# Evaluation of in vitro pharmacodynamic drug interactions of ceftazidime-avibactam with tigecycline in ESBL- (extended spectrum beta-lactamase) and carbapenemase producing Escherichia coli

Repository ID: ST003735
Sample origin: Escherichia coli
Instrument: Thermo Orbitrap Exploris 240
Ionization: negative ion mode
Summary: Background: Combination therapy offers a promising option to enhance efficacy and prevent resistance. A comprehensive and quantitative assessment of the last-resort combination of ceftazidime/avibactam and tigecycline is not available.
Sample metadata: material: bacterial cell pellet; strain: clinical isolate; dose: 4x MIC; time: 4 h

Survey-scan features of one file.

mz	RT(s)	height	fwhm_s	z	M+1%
325.1149	691	1.7e5	6	-	-
246.9714	691	1.7e5	8	1	22
830.1008	691	1.1e5	5	-	-
243.9768	691	9.7e4	6	-	-
169.9738	691	9.2e4	8	-	-
205.0356	691	8.3e4	10	-	-
232.9777	691	8.1e4	7	-	-
341.0891	691	7.8e4	4	-	-
353.0375	691	1.8e5	6	-	-
163.0399	691	9.8e4	3	-	-
102.0383	692	1.5e5	7	-	-
218.0672	692	1.5e5	6	-	-
358.0543	692	1.5e5	5	-	-
359.0455	692	1.0e5	6	-	-
375.0194	692	9.9e4	6	-	-
106.0413	693	3.8e5	3	-	-
98.0249	693	3.1e5	10	-	-
245.1145	693	2.2e5	8	1	15
163.0403	693	1.9e5	4	-	-
231.0237	693	1.3e5	4	-	-
305.0791	694	3.6e5	5	-	-
310.0959	694	1.5e5	5	-	-
180.9910	694	1.5e5	7	-	-
218.9425	694	1.1e5	10	-	-
321.0531	694	8.0e4	5	-	-
165.0195	695	4.3e5	23	1	9
327.0611	695	8.1e4	6	-	-
145.9827	695	9.7e4	6	-	-
61.0182	696	2.1e6	9	-	-
91.0506	696	3.0e5	9	-	-
235.9692	696	2.4e5	6	-	-
195.9061	696	3.4e5	19	1	10
132.0305	696	3.1e5	8	1	8
311.0508	696	1.2e5	6	-	-
192.9116	696	1.1e5	22	-	-
103.0038	696	7.9e4	26	-	-
134.8949	697	1.9e6	15	-	-
295.0767	697	6.2e5	7	-	-
136.8919	697	6.0e5	14	-	-
135.0405	697	3.4e5	8	-	-
317.0588	697	8.5e4	8	-	-
161.9139	697	7.8e4	13	-	-
356.1722	697	7.5e4	13	1	17
304.9793	698	1.1e5	12	-	-
221.0215	698	5.7e5	11	-	-
83.0252	698	3.6e5	3	-	-
251.9848	698	1.4e5	14	-	-
218.0469	698	9.1e4	11	-	-
256.0028	698	8.4e4	12	-	-
188.0567	698	7.6e4	8	-	-
135.8950	699	2.3e5	13	-	-
240.0289	700	1.0e5	12	-	-
106.0412	701	1.3e5	2	-	-
61.0182	703	1.9e6	3	-	-
231.0988	703	9.2e5	6	1	10
323.0290	704	1.6e6	6	1	9
106.0412	704	1.4e5	4	-	-
257.0782	705	7.8e5	6	1	9
91.0303	705	8.6e4	26	-	-
156.9911	705	5.2e5	64	-	-
61.0182	706	1.9e6	2	-	-
155.0020	709	5.3e5	19	-	-
61.0182	710	1.8e6	3	-	-
117.0195	710	8.6e5	3	-	-
73.0296	710	4.7e5	11	-	-
89.0245	710	3.2e5	13	-	-
179.0384	710	1.6e5	36	-	-
425.5696	710	8.5e4	6	-	-
119.9472	711	9.3e4	20	-	-
145.0508	715	1.1e5	10	-	-
146.9661	717	1.8e6	20	-	-
117.0365	717	1.6e5	4	1	12
61.0182	718	2.1e6	10	-	-
117.0155	718	1.1e5	5	-	-
99.0089	719	7.7e5	4	1	5
201.9972	719	6.8e5	7	1	6
221.0045	719	1.2e5	9	-	-
199.0226	719	1.1e5	7	-	-
300.9919	719	1.1e5	6	-	-
294.9840	719	8.2e4	5	-	-
257.0281	720	4.3e5	4	1	11
279.0100	720	1.5e5	5	-	-
273.0021	720	1.0e5	4	-	-
61.0182	721	2.0e6	3	-	-
171.0066	721	5.2e5	6	1	3
216.9448	721	4.5e5	7	1	4
316.9659	721	8.0e4	6	1	19
134.8948	721	6.2e5	4	-	-
117.0026	721	2.8e5	6	-	-
117.0227	722	2.6e5	6	-	-
229.0120	723	1.6e5	6	1	8
101.0245	723	7.9e5	3	-	-
401.0163	723	2.9e5	9	1	15
145.0144	724	2.2e6	3	-	-
73.0296	725	8.5e5	6	-	-
229.9921	725	1.3e5	4	-	-
101.0245	726	1.6e6	3	1	4
347.0404	726	4.2e5	6	1	12
227.9370	726	1.7e5	4	-	-
244.9396	726	1.0e5	3	-	-
168.9910	726	9.4e4	5	-	-
200.9499	726	8.3e4	3	-	-
134.8948	726	1.2e6	8	-	-
628.0561	726	6.2e5	5	1	19
302.5338	726	4.5e5	5	2	21
158.9393	726	3.2e5	36	-	-
644.0300	726	1.9e5	5	1	20
67.3423	726	1.5e5	3	-	-
636.0434	726	1.1e5	4	2	43
155.0020	727	5.7e5	34	-	-
106.0412	727	1.6e5	3	-	-
116.9287	728	6.8e5	29	-	-
208.9348	728	2.8e5	26	-	-
117.9289	728	7.9e4	30	-	-
89.0245	729	3.6e5	6	-	-
278.0007	729	1.2e5	21	-	-
131.0352	730	2.4e5	6	1	7
61.0182	731	1.9e6	2	-	-
73.0296	731	4.9e5	2	-	-
306.0500	731	2.0e5	7	1	11
146.9662	732	1.7e6	13	-	-
243.0989	732	1.5e5	6	1	12
172.9581	733	2.8e5	25	-	-
73.0296	734	4.6e5	4	-	-
61.0182	736	1.9e6	3	-	-
247.0938	736	1.0e5	6	1	13
119.9472	736	1.0e5	14	-	-
229.0121	736	7.7e4	9	-	-
73.0296	737	4.4e5	3	-	-
410.0281	738	1.3e5	9	1	14
147.0301	738	1.6e6	3	-	-
196.9946	738	1.2e5	25	-	-
61.0183	740	2.0e6	6	-	-
250.9818	741	1.6e5	26	-	-
232.9249	741	7.8e4	45	-	-
194.9061	742	2.0e6	3	-	-
562.0483	742	4.3e5	5	1	18
383.5487	742	1.8e5	8	2	33
134.8650	742	1.2e5	28	-	-
286.9122	742	1.0e5	21	-	-
61.0182	742	2.1e6	6	-	-
393.5422	742	4.6e5	9	1	6
606.0745	742	3.4e5	4	1	19
401.5293	742	1.6e5	7	1	14
210.9319	742	1.1e5	26	-	-
232.0077	742	8.4e4	9	-	-
404.5332	742	7.4e4	9	-	-
383.0529	743	1.6e6	8	1	2
766.1077	743	3.1e5	8	1	29
179.0384	743	1.6e5	37	-	-
394.0440	743	9.8e4	8	-	-
134.8663	743	8.3e4	26	-	-
273.1207	743	8.3e5	5	1	9
255.1102	743	1.7e5	6	1	13
788.0897	743	1.2e5	8	1	27
61.0182	746	2.0e6	4	-	-
133.0144	746	2.3e5	8	-	-
313.9313	746	1.2e5	46	-	-
235.9538	747	1.4e5	28	-	-
96.9697	747	1.9e6	3	-	-
233.0781	747	1.7e6	4	1	8
134.8948	747	1.1e6	23	-	-
78.9591	747	3.9e5	2	-	-
129.0195	747	3.9e5	11	1	6
245.1145	747	3.2e5	5	1	9
227.1040	747	1.0e5	5	-	-
236.9531	748	6.5e5	45	-	-
133.0144	748	3.9e5	7	-	-
246.9553	748	1.5e5	6	-	-
196.8950	748	2.0e6	2	-	-
73.0296	748	4.4e5	5	-	-
237.9531	748	9.5e4	35	1	14
314.9306	748	8.4e4	33	-	-
182.9971	749	1.6e5	10	-	-
274.8725	750	4.9e5	6	-	-
231.0988	750	4.2e5	6	1	10
194.9008	750	2.5e5	6	-	-
213.0883	750	2.1e5	6	1	13
229.0121	750	1.3e5	7	-	-
194.9467	751	1.0e6	7	-	-
176.9362	751	8.2e5	6	-	-
197.8952	751	6.6e5	6	1	11
178.8846	751	5.4e5	6	-	-
174.9472	751	5.2e5	10	-	-
178.9730	751	1.9e5	16	-	-
292.9237	751	1.3e5	5	-	-
198.8935	751	1.3e5	6	-	-
329.0759	751	1.1e5	5	-	-
234.9140	751	8.6e4	9	-	-
304.9793	751	8.5e4	19	-	-
328.9375	751	7.8e4	6	-	-
428.8567	751	7.6e4	6	-	-
61.0182	752	2.0e6	9	-	-
78.9591	752	9.3e5	10	-	-
216.9287	752	2.5e5	11	-	-
254.9135	752	2.1e5	7	-	-
412.8830	752	1.2e5	7	-	-
232.9026	752	1.0e5	11	-	-
352.8503	752	1.0e5	6	-	-
207.9923	752	8.8e4	7	-	-
